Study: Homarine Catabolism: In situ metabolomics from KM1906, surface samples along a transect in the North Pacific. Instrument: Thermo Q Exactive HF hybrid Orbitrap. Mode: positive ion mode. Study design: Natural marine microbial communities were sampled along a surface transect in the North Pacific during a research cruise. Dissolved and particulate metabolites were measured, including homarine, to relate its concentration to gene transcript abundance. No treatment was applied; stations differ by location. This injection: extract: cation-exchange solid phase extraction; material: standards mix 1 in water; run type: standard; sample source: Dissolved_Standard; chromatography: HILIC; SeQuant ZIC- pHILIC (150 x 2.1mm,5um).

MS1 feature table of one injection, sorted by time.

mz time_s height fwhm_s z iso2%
92.071 706 2.0e4 13 - -
315.301 706 1.8e4 10 - -
236.132 707 1.0e5 15 - -
401.072 707 6.1e4 11 - -
206.000 707 6.0e4 20 - -
231.052 707 4.6e4 12 - -
556.124 707 2.5e4 6 - -
112.087 707 2.4e4 52 - -
167.154 708 4.7e4 22 - -
339.032 708 3.7e4 15 - -
317.051 708 2.9e4 14 - -
456.166 708 2.7e4 16 - -
191.069 708 2.4e4 8 - -
256.017 709 5.3e4 16 - -
263.160 709 2.5e4 12 - -
109.076 709 2.2e4 14 - -
413.052 709 2.1e4 21 - -
171.996 709 1.8e4 9 - -
401.117 710 9.7e4 10 1 -
475.128 710 7.0e4 9 - -
519.092 710 5.0e4 9 - -
291.026 710 2.5e4 12 - -
288.014 710 2.5e4 14 - -
167.093 710 2.4e4 37 - -
353.936 710 2.3e4 48 - -
535.102 710 2.2e4 9 - -
228.027 711 1.1e5 11 - -
88.040 711 8.4e4 14 - -
144.066 711 7.8e4 13 - -
497.111 711 6.9e4 9 - -
184.027 711 3.0e4 16 - -
268.048 711 2.9e4 9 - -
423.099 711 2.8e4 10 - -
356.031 711 2.7e4 8 - -
295.114 711 2.5e4 10 - -
159.996 711 2.4e4 16 - -
186.953 711 2.4e4 10 - -
232.114 711 2.3e4 22 - -
541.119 712 3.8e4 9 - -
227.257 712 3.3e4 26 - -
